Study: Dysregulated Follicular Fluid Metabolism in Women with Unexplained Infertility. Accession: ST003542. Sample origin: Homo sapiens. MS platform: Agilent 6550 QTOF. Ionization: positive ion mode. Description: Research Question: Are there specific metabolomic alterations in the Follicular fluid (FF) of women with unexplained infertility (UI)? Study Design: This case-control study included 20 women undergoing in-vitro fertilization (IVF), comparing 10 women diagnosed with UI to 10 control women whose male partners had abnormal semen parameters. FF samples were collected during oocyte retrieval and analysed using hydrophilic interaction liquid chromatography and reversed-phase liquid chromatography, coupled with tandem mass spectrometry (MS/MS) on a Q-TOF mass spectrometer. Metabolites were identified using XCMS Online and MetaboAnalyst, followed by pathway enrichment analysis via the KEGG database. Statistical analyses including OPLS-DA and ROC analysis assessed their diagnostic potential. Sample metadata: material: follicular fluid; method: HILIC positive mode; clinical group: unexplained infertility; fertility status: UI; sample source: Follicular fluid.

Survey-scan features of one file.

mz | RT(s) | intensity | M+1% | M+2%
357.147 | 1034 | 2.6e3 | - | -
265.001 | 1034 | 2.5e3 | - | -
524.801 | 1034 | 2.3e3 | - | -
816.837 | 1034 | 2.2e3 | - | -
327.167 | 1034 | 2.1e3 | - | -
537.301 | 1034 | 2.1e3 | - | -
409.242 | 1034 | 1.8e3 | - | -
381.212 | 1034 | 1.7e3 | - | -
448.254 | 1034 | 1.7e3 | - | -
451.250 | 1034 | 1.7e3 | - | -
436.225 | 1034 | 1.5e3 | - | -
370.188 | 1034 | 1.5e3 | - | -
405.213 | 1038 | 9.3e3 | 26 | -
298.147 | 1038 | 9.0e3 | - | -
391.197 | 1038 | 8.7e3 | - | -
160.110 | 1038 | 8.7e3 | - | -
281.148 | 1038 | 7.2e3 | - | -
271.214 | 1038 | 6.7e3 | - | -
219.180 | 1038 | 5.9e3 | - | -
332.160 | 1038 | 5.1e3 | - | -
404.844 | 1038 | 5.0e3 | - | -
284.886 | 1038 | 4.7e3 | - | -
395.228 | 1038 | 4.7e3 | - | -
309.180 | 1038 | 4.2e3 | - | -
243.182 | 1038 | 3.6e3 | - | -
404.143 | 1038 | 3.3e3 | - | -
466.264 | 1038 | 3.1e3 | - | -
419.228 | 1038 | 3.0e3 | - | -
272.967 | 1038 | 3.0e3 | - | -
285.230 | 1038 | 2.7e3 | - | -
327.172 | 1038 | 2.7e3 | - | -
450.235 | 1038 | 2.6e3 | - | -
464.249 | 1038 | 2.5e3 | - | -
243.203 | 1038 | 2.3e3 | - | -
268.156 | 1038 | 2.3e3 | - | -
490.265 | 1038 | 2.2e3 | - | -
539.282 | 1038 | 2.1e3 | - | -
377.133 | 1038 | 2.1e3 | - | -
761.584 | 1038 | 2.0e3 | - | -
367.201 | 1038 | 1.9e3 | - | -
348.191 | 1038 | 1.9e3 | - | -
339.157 | 1038 | 1.7e3 | - | -
547.286 | 1038 | 1.6e3 | - | -
434.239 | 1038 | 1.6e3 | - | -
506.260 | 1038 | 1.5e3 | - | -
418.159 | 1038 | 1.4e3 | - | -
478.261 | 1038 | 1.4e3 | - | -
521.271 | 1038 | 1.3e3 | - | -
355.016 | 1042 | 1.0e4 | - | -
276.088 | 1042 | 9.9e3 | 23 | -
224.129 | 1042 | 6.4e3 | - | -
362.171 | 1042 | 6.3e3 | - | -
476.249 | 1042 | 4.8e3 | - | -
126.126 | 1042 | 4.3e3 | - | -
388.146 | 1042 | 4.0e3 | - | -
203.152 | 1042 | 3.5e3 | - | -
365.188 | 1042 | 3.2e3 | - | -
185.199 | 1042 | 3.1e3 | - | -
684.607 | 1042 | 3.1e3 | - | -
241.126 | 1042 | 3.0e3 | - | -
335.178 | 1042 | 2.9e3 | - | -
346.175 | 1042 | 2.7e3 | - | -
380.216 | 1042 | 2.6e3 | - | -
689.562 | 1042 | 2.6e3 | - | -
307.166 | 1042 | 2.5e3 | - | -
594.932 | 1042 | 2.3e3 | - | -
233.162 | 1042 | 2.0e3 | - | -
145.091 | 1042 | 1.7e3 | - | -
477.101 | 1042 | 1.6e3 | - | -
438.238 | 1042 | 1.6e3 | - | -
303.135 | 1042 | 1.6e3 | - | -
245.199 | 1042 | 1.5e3 | - | -
412.224 | 1042 | 1.5e3 | - | -
252.160 | 1046 | 8.7e3 | 21 | -
407.193 | 1046 | 7.6e3 | 27 | -
347.122 | 1046 | 4.7e3 | - | -
435.223 | 1046 | 3.8e3 | - | -
462.234 | 1046 | 3.7e3 | - | -
288.857 | 1046 | 3.2e3 | - | -
180.902 | 1046 | 2.6e3 | - | -
376.186 | 1046 | 2.5e3 | - | -
478.230 | 1046 | 2.4e3 | - | -
712.637 | 1046 | 2.3e3 | - | -
382.412 | 1046 | 2.0e3 | - | -
173.075 | 1046 | 1.8e3 | - | -
312.163 | 1046 | 1.7e3 | - | -
504.244 | 1046 | 1.6e3 | - | -
535.286 | 1046 | 1.4e3 | - | -
417.169 | 1046 | 1.4e3 | - | -
433.208 | 1050 | 4.7e3 | 33 | -
360.157 | 1050 | 3.9e3 | - | -
293.149 | 1050 | 3.1e3 | - | -
186.909 | 1050 | 2.7e3 | - | -
318.098 | 1050 | 2.2e3 | - | -
376.148 | 1050 | 2.2e3 | - | -
121.036 | 1050 | 2.1e3 | - | -
339.031 | 1050 | 1.9e3 | - | -
256.098 | 1050 | 1.7e3 | - | -
417.212 | 1050 | 1.6e3 | - | -
447.224 | 1050 | 1.5e3 | - | -
234.075 | 1055 | 8.0e3 | - | -
305.111 | 1055 | 7.7e3 | - | -
419.083 | 1055 | 7.7e3 | 21 | -
792.700 | 1055 | 6.2e3 | 45 | -
877.718 | 1055 | 5.8e3 | 58 | -
780.700 | 1055 | 5.2e3 | 63 | -
799.671 | 1055 | 4.7e3 | 58 | -
825.687 | 1055 | 4.6e3 | - | -
919.706 | 1055 | 4.6e3 | - | -
766.684 | 1055 | 4.0e3 | - | -
870.733 | 1055 | 3.6e3 | - | -
818.715 | 1055 | 3.5e3 | - | -
243.111 | 1055 | 3.4e3 | - | -
832.731 | 1055 | 3.3e3 | - | -
740.668 | 1055 | 3.3e3 | - | -
787.668 | 1055 | 2.9e3 | - | -
432.148 | 1055 | 2.8e3 | - | -
754.685 | 1055 | 2.6e3 | - | -
431.191 | 1055 | 1.6e3 | - | -
675.170 | 1058 | 1.0e4 | - | -
834.746 | 1058 | 9.6e3 | 63 | -
905.747 | 1058 | 9.2e3 | 55 | -
879.733 | 1058 | 8.3e3 | - | -
782.715 | 1058 | 8.2e3 | 49 | -
768.700 | 1058 | 7.1e3 | 52 | -
495.145 | 1058 | 6.9e3 | - | -
806.715 | 1058 | 6.5e3 | 53 | -
846.746 | 1058 | 6.2e3 | 63 | -
853.718 | 1058 | 5.6e3 | 65 | -
827.702 | 1058 | 5.3e3 | - | -
813.685 | 1058 | 4.3e3 | 60 | -
801.686 | 1058 | 3.8e3 | - | -
860.762 | 1058 | 3.4e3 | - | -
815.700 | 1058 | 3.2e3 | - | -
839.701 | 1058 | 2.9e3 | - | -
921.723 | 1058 | 2.7e3 | - | -
433.098 | 1058 | 2.6e3 | - | -
523.467 | 1058 | 2.4e3 | - | -
381.079 | 1058 | 2.2e3 | - | -
895.714 | 1058 | 2.0e3 | - | -
114.064 | 1058 | 1.7e3 | - | -
219.084 | 1058 | 1.6e3 | - | -
260.093 | 1058 | 1.5e3 | - | -
881.748 | 1063 | 8.9e3 | 54 | -
855.733 | 1063 | 7.0e3 | 59 | 30
862.777 | 1063 | 6.5e3 | 54 | -
907.763 | 1063 | 6.3e3 | 55 | -
471.089 | 1063 | 4.0e3 | - | -
577.513 | 1063 | 3.9e3 | - | -
551.498 | 1063 | 3.9e3 | - | -
229.096 | 1063 | 3.8e3 | - | -
109.051 | 1063 | 3.6e3 | - | -
360.095 | 1063 | 3.5e3 | - | -
829.715 | 1063 | 3.0e3 | 70 | -
468.133 | 1063 | 3.0e3 | - | -
244.108 | 1063 | 3.0e3 | - | -
603.528 | 1063 | 2.9e3 | - | -
601.515 | 1063 | 2.6e3 | - | -
549.482 | 1063 | 2.6e3 | - | -
537.483 | 1063 | 2.3e3 | - | -
110.035 | 1063 | 2.1e3 | - | -
838.776 | 1066 | 6.7e3 | 52 | -
864.792 | 1066 | 6.2e3 | 51 | -
890.808 | 1066 | 3.3e3 | - | -
488.389 | 1066 | 2.1e3 | - | -
892.821 | 1072 | 2.4e3 | - | -
681.479 | 1072 | 1.8e3 | - | -
540.532 | 1072 | 1.4e3 | - | -
141.101 | 1072 | 1.4e3 | - | -
276.103 | 1075 | 4.8e3 | - | -
304.079 | 1075 | 3.0e3 | - | -
628.544 | 1075 | 2.6e3 | - | -
108.043 | 1075 | 2.4e3 | - | -
248.069 | 1075 | 2.1e3 | - | -
612.363 | 1075 | 1.6e3 | - | -
432.233 | 1075 | 1.5e3 | - | -
502.370 | 1075 | 1.3e3 | - | -
105.068 | 1075 | 1.2e3 | - | -
121.075 | 1080 | 3.6e3 | - | -
801.138 | 1080 | 3.2e3 | - | -
296.131 | 1080 | 1.6e3 | - | -
800.131 | 1080 | 1.6e3 | - | -
681.664 | 1080 | 1.6e3 | - | -
144.079 | 1080 | 1.3e3 | - | -
532.433 | 1083 | 2.3e3 | - | -
287.103 | 1083 | 1.8e3 | - | -
219.087 | 1083 | 1.6e3 | - | -
530.306 | 1083 | 1.4e3 | - | -
549.408 | 1083 | 1.4e3 | - | -
310.164 | 1083 | 1.4e3 | - | -
233.084 | 1083 | 1.4e3 | - | -
120.061 | 1083 | 1.3e3 | - | -
217.088 | 1089 | 3.7e3 | - | -
600.513 | 1089 | 2.2e3 | - | -
310.144 | 1089 | 1.4e3 | - | -
246.077 | 1092 | 3.5e3 | - | -
131.014 | 1092 | 2.9e3 | - | -
544.452 | 1092 | 2.4e3 | - | -
283.172 | 1092 | 2.2e3 | - | -
277.104 | 1092 | 2.1e3 | - | -
